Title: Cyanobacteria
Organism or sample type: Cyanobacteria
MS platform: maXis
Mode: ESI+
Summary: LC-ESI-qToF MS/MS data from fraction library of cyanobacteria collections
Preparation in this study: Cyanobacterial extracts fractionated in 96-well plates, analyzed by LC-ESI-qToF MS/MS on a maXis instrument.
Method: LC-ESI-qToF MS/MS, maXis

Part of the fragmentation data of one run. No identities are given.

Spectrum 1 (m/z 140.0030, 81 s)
m/z:
94.004 97.974 97.995 98.994 99.992 102.014 107.001 107.107 107.998 108.013 116.005 121.001 121.975 122.995
RA:
0.08 0.07 1.00 0.12 0.17 0.07 0.60 0.07 0.14 0.07 0.76 0.08 0.10 0.07

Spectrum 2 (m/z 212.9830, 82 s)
m/z:
97.931 97.994 107.000 116.006 134.941 134.981 136.916 137.003 137.999 146.008 176.008 177.033 177.999 179.961
RA:
0.07 0.23 0.16 0.23 0.07 0.09 0.07 0.96 0.13 1.00 0.56 0.07 0.07 0.07

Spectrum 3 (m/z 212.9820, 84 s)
m/z:
97.995 98.993 107.001 116.008 135.053 136.058 137.001 137.999 145.930 146.007 146.050 147.005 152.989 176.010
RA:
0.13 0.05 0.24 0.06 0.05 0.05 1.00 0.25 0.05 0.88 0.05 0.11 0.07 0.21

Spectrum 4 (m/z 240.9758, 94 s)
m/z:
118.998 124.077 137.035 146.033 149.967 154.943 161.955 162.974 164.955 164.973 180.985 188.027 203.137 204.063
RA:
0.08 0.08 0.08 0.08 0.12 0.08 0.07 1.00 0.10 0.07 0.13 0.07 0.08 0.08

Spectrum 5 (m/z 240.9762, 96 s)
m/z:
99.047 106.885 121.063 137.095 140.951 142.080 151.117 162.973 163.977 164.970 167.111 180.985 198.997 230.933
RA:
0.09 0.06 0.06 0.05 0.07 0.05 0.06 1.00 0.06 0.20 0.06 0.22 0.12 0.07

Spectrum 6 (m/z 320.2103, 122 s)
m/z:
162.973 163.010 163.974 164.970 166.974 180.986 202.862 217.042 240.986 241.998 242.023 242.991 244.976 258.998
RA:
1.00 0.08 0.07 0.06 0.08 0.22 0.06 0.07 0.38 0.15 0.07 0.12 0.06 0.06

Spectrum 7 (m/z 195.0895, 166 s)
m/z:
107.960 109.103 127.045 134.888 134.981 137.096 139.010 144.048 159.060 166.020 174.048 176.039 179.107 193.087
RA:
0.38 0.42 0.40 0.38 0.46 0.54 0.44 0.40 0.36 0.36 0.42 0.38 1.00 0.36

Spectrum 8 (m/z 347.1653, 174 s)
m/z:
165.050 190.051 193.056 219.113 229.075 231.103 247.132 248.136 249.145 267.084 267.123 287.161 345.166 345.245
RA:
0.33 0.34 0.55 0.64 0.46 0.36 0.42 1.00 0.45 0.42 0.64 0.35 0.98 0.36

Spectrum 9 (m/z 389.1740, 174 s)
m/z:
136.973 157.038 195.100 214.988 217.081 218.077 227.101 229.077 241.076 252.003 263.101 308.906 308.970 310.131
RA:
0.15 0.10 0.14 0.13 1.00 0.17 0.10 0.15 0.12 0.10 0.10 0.11 0.13 0.16

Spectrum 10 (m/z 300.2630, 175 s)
m/z:
140.145 151.071 158.058 178.099 180.982 185.062 201.119 211.060 223.130 229.088 257.044 257.247 262.237 263.160
RA:
0.49 1.00 0.48 0.73 0.57 0.59 0.73 0.60 0.79 0.76 0.81 0.67 0.50 0.60

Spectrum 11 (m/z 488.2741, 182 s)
m/z:
99.047 107.052 127.031 137.095 165.123 221.110 225.076 230.096 242.100 267.120 375.166 395.206 413.264 485.217
RA:
0.67 0.64 0.68 0.69 0.95 0.70 0.69 0.71 0.70 1.00 0.70 0.65 0.68 0.77

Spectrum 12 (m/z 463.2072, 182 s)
m/z:
171.117 179.110 211.153 213.167 227.143 251.128 319.240 337.256 412.286 430.299 431.299 445.235 448.308 461.231
RA:
0.10 0.11 0.10 0.10 0.21 0.09 0.09 0.24 1.00 0.54 0.12 0.09 0.14 0.13

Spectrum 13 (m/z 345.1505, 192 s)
m/z:
121.100 144.051 149.095 219.041 227.084 235.060 240.233 252.130 263.123 265.142 266.145 269.139 343.147 343.189
RA:
0.35 0.34 0.34 0.26 0.32 0.27 0.34 0.29 0.29 1.00 0.29 0.30 0.46 0.53

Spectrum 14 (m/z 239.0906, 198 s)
m/z:
127.049 141.014 141.128 155.107 159.119 162.974 163.113 172.095 181.122 191.143 221.154 223.144 237.075 237.144
RA:
0.08 0.09 0.08 0.10 0.13 1.00 0.09 0.08 0.40 0.12 0.13 0.11 0.11 0.22

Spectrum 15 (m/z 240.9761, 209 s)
m/z:
109.100 119.019 121.100 126.017 162.975 171.055 172.065 180.074 180.986 193.080 197.118 202.069 203.106 210.083
RA:
0.07 0.06 0.08 0.06 1.00 0.07 0.07 0.06 0.30 0.07 0.06 0.08 0.28 0.06

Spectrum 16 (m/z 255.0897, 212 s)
m/z:
97.996 101.944 133.058 145.041 151.923 154.045 159.121 163.114 167.109 178.944 189.087 195.103 209.086 253.131
RA:
0.32 0.30 0.31 0.32 0.37 0.29 0.30 0.39 0.31 0.85 0.31 1.00 0.33 0.33

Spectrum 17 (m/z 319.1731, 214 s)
m/z:
52.018 109.100 135.054 139.079 143.087 162.974 164.967 180.984 189.125 240.988 242.984 257.250 259.201 317.177
RA:
0.09 0.09 0.10 0.09 0.12 1.00 0.13 0.33 0.09 0.38 0.19 0.10 0.12 0.13

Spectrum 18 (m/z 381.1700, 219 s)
m/z:
101.001 137.095 151.073 152.045 153.046 179.104 206.126 225.070 227.088 263.163 303.156 305.147 353.195 379.193
RA:
0.26 0.32 0.24 0.30 0.29 0.40 0.34 0.45 1.00 0.26 0.46 0.28 0.28 0.23

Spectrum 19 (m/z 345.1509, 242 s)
m/z:
93.075 110.970 124.127 131.087 136.048 137.100 162.853 187.100 190.054 222.029 233.018 299.199 302.158 343.188
RA:
0.23 0.23 0.32 0.23 0.57 0.23 0.23 0.24 0.25 0.26 0.31 0.26 0.25 1.00

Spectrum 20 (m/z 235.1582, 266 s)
m/z:
121.101 131.086 135.081 137.094 139.112 145.101 147.119 149.095 159.115 173.139 191.144 199.143 217.158 233.190
RA:
0.51 0.78 0.89 0.80 0.57 0.50 0.64 0.94 0.50 0.61 0.95 0.55 1.00 0.53

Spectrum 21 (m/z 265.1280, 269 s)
m/z:
75.095 109.069 162.973 183.103 201.066 201.091 214.103 219.101 220.103 225.079 230.166 231.177 249.184 263.126
RA:
0.17 0.16 0.22 0.16 0.18 0.19 0.17 1.00 0.17 0.17 0.19 0.16 0.20 0.36

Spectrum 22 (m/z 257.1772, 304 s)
m/z:
109.065 134.960 135.082 142.077 160.114 174.953 178.945 195.106 204.140 214.108 215.141 216.147 217.151 233.154
RA:
0.07 0.08 0.19 0.11 0.08 0.08 0.07 0.10 0.07 0.08 1.00 0.08 0.07 0.18

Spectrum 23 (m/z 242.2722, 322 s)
m/z:
113.060 121.101 126.002 130.037 149.096 162.974 167.083 172.052 179.084 180.982 183.117 195.092 203.007 203.122
RA:
0.27 0.33 0.32 0.26 0.30 1.00 0.30 0.32 0.29 0.99 0.26 0.27 0.27 0.29

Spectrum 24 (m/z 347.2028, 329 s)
m/z:
174.101 189.136 190.101 202.174 221.193 249.134 263.141 265.175 271.225 272.169 301.177 302.184 313.161 345.170
RA:
0.36 0.39 0.41 0.39 0.35 0.36 0.55 0.35 0.47 0.36 1.00 0.73 0.40 0.44

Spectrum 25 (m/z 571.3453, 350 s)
m/z:
109.100 195.957 211.116 263.095 296.220 297.183 297.265 298.187 314.151 315.190 326.108 467.222 568.305 569.297
RA:
0.07 0.08 0.10 0.08 0.07 1.00 0.08 0.21 0.08 0.14 0.07 0.09 0.10 0.14

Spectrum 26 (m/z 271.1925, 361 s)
m/z:
95.913 109.101 123.117 149.095 161.099 173.099 173.135 175.114 179.108 197.135 216.152 229.159 243.214 251.197
RA:
0.28 0.39 1.00 0.60 0.30 0.32 0.29 0.28 0.31 0.47 0.26 0.49 0.28 0.26

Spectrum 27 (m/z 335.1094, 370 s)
m/z:
105.072 110.000 159.115 166.094 171.112 189.090 189.125 192.145 258.278 261.030 264.935 303.155 333.213 333.250
RA:
0.60 0.68 0.62 0.85 0.73 0.71 0.68 0.65 1.00 0.60 0.68 0.63 0.63 0.74

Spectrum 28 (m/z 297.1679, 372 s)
m/z:
64.052 142.077 155.134 158.962 171.068 177.160 184.044 195.041 211.157 221.122 239.241 257.168 257.250 258.279
RA:
0.81 0.75 0.67 0.97 0.76 0.72 0.81 0.76 0.72 0.84 0.69 1.00 0.81 0.97

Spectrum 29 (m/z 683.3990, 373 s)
m/z:
127.078 153.096 180.091 183.111 219.070 260.089 271.145 347.241 426.212 447.167 542.237 628.020 641.362 681.373
RA:
0.50 0.53 0.44 0.55 0.48 0.43 0.45 0.43 1.00 0.43 0.43 0.48 0.45 0.90

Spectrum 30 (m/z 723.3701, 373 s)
m/z:
114.139 137.062 151.078 197.199 267.055 299.198 438.064 499.255 525.275 525.741 677.475 719.366 720.468 721.400
RA:
0.83 0.94 0.73 0.80 0.80 1.00 0.81 0.77 0.81 0.75 0.78 0.92 0.78 0.92

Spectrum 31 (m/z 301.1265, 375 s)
m/z:
99.042 109.064 116.157 210.091 222.087 226.130 232.784 253.151 258.275 263.250 272.145 283.178 285.190 299.198
RA:
0.09 0.13 0.08 0.09 0.08 0.08 0.08 0.09 0.12 0.10 0.11 0.09 0.08 1.00

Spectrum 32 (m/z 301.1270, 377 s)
m/z:
123.120 137.095 144.098 151.114 173.028 204.114 207.099 220.110 238.128 242.171 257.154 268.093 285.269 299.198
RA:
0.14 0.07 0.09 0.08 0.07 0.08 0.07 0.10 0.07 0.07 0.07 0.07 0.09 1.00

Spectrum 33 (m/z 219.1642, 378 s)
m/z:
95.088 97.068 109.100 111.019 119.084 123.119 133.088 144.065 161.135 163.113 175.084 181.113 189.098 201.166
RA:
0.48 0.33 0.32 0.38 0.48 1.00 0.37 0.32 0.71 0.45 0.37 0.33 0.32 0.71

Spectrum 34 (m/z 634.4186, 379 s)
m/z:
165.092 170.070 217.162 226.952 263.176 271.172 293.128 343.217 362.950 385.274 448.759 492.673 615.410 631.304
RA:
0.62 0.53 0.60 0.69 0.56 0.58 0.53 0.53 0.58 1.00 0.60 0.55 0.62 0.67

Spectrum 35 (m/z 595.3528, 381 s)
m/z:
72.963 127.040 133.105 188.065 277.109 347.168 387.179 413.193 471.239 499.148 509.264 513.744 575.400 591.078
RA:
0.51 0.55 0.52 0.50 0.49 0.49 0.48 0.50 0.47 0.62 1.00 0.56 0.49 0.48

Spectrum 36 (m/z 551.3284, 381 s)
m/z:
123.118 188.059 190.073 203.162 208.149 210.120 231.177 272.152 353.222 425.209 428.903 465.248 515.265 549.261
RA:
0.51 0.53 0.54 0.61 0.51 0.66 0.54 0.51 0.53 0.56 0.51 1.00 0.64 0.71

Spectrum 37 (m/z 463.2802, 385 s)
m/z:
149.145 163.119 188.089 216.117 216.143 219.141 223.124 251.058 329.220 353.212 367.213 383.149 387.246 458.986
RA:
0.49 0.48 0.47 0.56 1.00 0.61 0.49 0.52 0.49 0.47 0.56 0.49 0.60 0.53

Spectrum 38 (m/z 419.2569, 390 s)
m/z:
127.049 157.105 163.066 225.046 239.100 276.123 340.242 340.793 354.207 377.223 391.231 395.189 399.999 417.267
RA:
0.44 0.47 0.45 0.47 0.46 0.46 0.45 0.45 0.58 0.67 0.53 0.45 0.45 1.00

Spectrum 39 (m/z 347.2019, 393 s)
m/z:
149.093 163.074 191.143 192.145 201.032 215.158 219.114 223.097 293.123 300.993 301.177 302.181 303.183 312.928
RA:
0.09 0.12 0.13 0.09 0.11 0.09 0.09 0.09 0.11 0.12 1.00 0.25 0.09 0.09

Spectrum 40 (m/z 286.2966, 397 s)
m/z:
83.899 147.078 151.078 155.102 156.092 191.142 199.098 212.095 225.063 232.110 243.126 248.123 284.292 284.331
RA:
0.42 0.39 0.39 0.34 0.40 0.39 0.45 0.36 0.42 0.35 0.36 0.39 0.73 1.00

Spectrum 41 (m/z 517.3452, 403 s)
m/z:
107.091 123.115 128.956 152.046 159.083 181.124 252.854 324.671 380.147 384.696 423.234 426.238 515.294 515.367
RA:
0.37 0.56 0.36 0.36 0.40 0.34 0.35 0.35 0.34 0.41 0.33 0.34 1.00 0.48

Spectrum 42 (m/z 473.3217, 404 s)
m/z:
108.088 147.120 158.966 215.129 221.084 243.114 253.082 260.243 281.150 307.117 339.229 401.202 434.166 453.206
RA:
0.84 0.84 0.77 0.76 0.79 0.77 0.89 0.81 0.89 0.76 0.81 0.79 0.81 1.00

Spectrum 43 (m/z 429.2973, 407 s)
m/z:
123.117 176.060 184.179 291.113 293.168 310.226 325.209 348.233 387.676 392.192 398.221 426.761 427.204 427.246
RA:
1.00 0.51 0.61 0.56 0.51 0.51 0.51 0.78 0.62 0.53 0.54 0.59 0.56 0.95

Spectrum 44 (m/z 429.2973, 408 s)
m/z:
124.119 146.042 170.065 201.162 215.140 226.948 241.188 314.687 349.224 370.190 379.371 397.757 403.202 427.254
RA:
0.63 0.83 0.81 0.65 0.95 1.00 0.69 0.75 0.88 0.67 0.86 0.65 0.69 0.85

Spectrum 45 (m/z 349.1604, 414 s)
m/z:
109.066 112.088 135.054 145.098 181.129 195.113 196.908 215.140 270.315 301.175 302.190 332.184 347.218 347.259
RA:
0.27 0.27 0.22 0.23 0.28 0.23 0.23 0.23 0.32 0.42 0.36 0.27 1.00 0.36

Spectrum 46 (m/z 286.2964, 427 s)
m/z:
109.104 113.060 121.069 123.118 127.056 139.115 143.087 150.939 175.145 201.133 202.842 225.097 284.295 284.330
RA:
0.22 0.25 0.24 0.40 0.20 0.21 0.20 0.23 0.19 0.20 0.23 0.30 0.29 1.00

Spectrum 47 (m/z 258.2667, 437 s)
m/z:
124.121 135.118 137.095 139.116 144.034 161.097 163.078 177.094 179.107 203.106 217.104 219.102 255.192 256.118
RA:
0.65 0.63 0.66 0.65 0.65 0.66 0.63 0.63 0.66 0.74 0.84 1.00 0.63 0.67

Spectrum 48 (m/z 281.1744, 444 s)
m/z:
148.116 149.023 158.068 158.103 162.972 166.168 173.133 175.076 183.117 212.983 219.173 239.096 265.250 270.779
RA:
0.96 0.91 0.87 0.83 0.85 0.81 1.00 0.79 0.85 0.94 0.98 0.85 0.79 0.91

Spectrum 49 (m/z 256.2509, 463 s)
m/z:
106.981 107.086 109.066 119.086 123.117 129.074 135.127 137.135 149.096 163.109 175.079 175.151 200.155 241.184
RA:
0.34 0.40 0.41 0.33 0.95 0.34 0.36 0.37 0.33 0.36 0.43 1.00 0.35 0.33

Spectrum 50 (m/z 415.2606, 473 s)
m/z:
107.086 147.139 216.107 228.164 233.254 234.152 262.105 283.011 313.121 336.168 371.157 413.266 413.297 413.375
RA:
0.66 0.77 0.77 0.64 0.68 0.61 0.63 0.62 0.66 0.63 0.67 0.86 1.00 0.79

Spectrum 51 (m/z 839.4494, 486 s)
m/z:
113.062 179.077 184.079 363.192 374.163 405.242 423.283 430.924 465.266 566.890 583.245 597.341 674.184 722.333
RA:
0.64 0.73 0.69 0.70 0.75 0.64 0.64 0.84 0.65 0.77 1.00 0.70 0.74 0.64

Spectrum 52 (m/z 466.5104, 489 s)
m/z:
158.934 177.160 185.091 205.090 207.153 221.832 271.129 327.935 329.653 368.232 378.143 393.245 446.212 463.396
RA:
0.98 0.93 0.88 0.88 0.92 1.00 0.88 0.86 0.97 0.90 0.98 0.97 0.88 0.90

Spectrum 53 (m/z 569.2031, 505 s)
m/z:
84.050 123.116 148.041 226.949 233.082 298.175 309.158 313.266 332.652 488.085 551.505 552.495 566.394 567.327
RA:
0.50 0.50 0.50 0.63 0.50 0.64 0.49 0.77 0.49 0.49 0.97 0.62 0.59 1.00

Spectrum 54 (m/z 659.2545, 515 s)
m/z:
175.149 189.162 226.957 239.241 265.963 283.205 307.114 377.234 420.715 615.983 630.640 656.370 657.403 657.555
RA:
0.64 0.70 0.63 0.63 0.60 0.66 0.60 0.93 0.63 0.60 0.63 0.74 1.00 0.58

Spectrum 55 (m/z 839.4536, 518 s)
m/z:
111.046 184.085 226.953 357.228 451.249 477.255 566.886 583.248 584.241 617.533 687.817 835.469 837.479 837.545
RA:
0.44 0.48 0.95 0.58 0.49 0.45 0.49 1.00 0.78 0.46 0.55 0.43 0.48 0.78

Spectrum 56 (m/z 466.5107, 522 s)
m/z:
165.085 167.034 187.073 199.191 205.190 242.283 258.087 297.222 330.149 330.228 379.212 424.309 427.396 440.747
RA:
0.73 0.84 0.73 0.71 0.94 0.71 0.71 0.70 1.00 0.70 0.70 0.70 0.68 0.79

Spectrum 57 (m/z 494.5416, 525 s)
m/z:
98.975 109.062 140.960 203.075 215.173 257.154 264.301 288.918 327.205 361.897 377.161 428.215 464.756 474.239
RA:
0.62 0.62 0.57 0.68 0.56 0.64 0.68 1.00 0.64 0.57 0.64 0.57 0.60 0.64

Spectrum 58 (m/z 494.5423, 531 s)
m/z:
95.090 151.073 184.125 217.115 226.952 233.083 236.118 271.152 315.167 320.889 357.906 388.916 416.790 436.313
RA:
0.80 0.70 0.65 0.72 1.00 0.62 0.62 0.61 0.65 0.69 0.77 0.63 0.69 0.65

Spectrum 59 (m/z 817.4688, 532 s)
m/z:
177.900 181.127 201.159 313.235 313.274 353.267 375.185 455.265 503.726 522.584 591.493 592.511 649.331 815.512
RA:
0.23 0.23 0.24 0.21 0.46 0.29 0.25 0.21 0.26 0.31 1.00 0.35 0.26 0.25

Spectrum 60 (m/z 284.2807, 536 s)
m/z:
97.066 102.090 106.120 116.108 145.103 167.090 177.118 203.179 214.093 217.141 232.881 246.136 260.059 265.246
RA:
0.74 0.79 0.68 0.81 0.82 0.79 0.79 0.73 0.71 0.77 0.76 0.69 0.76 1.00
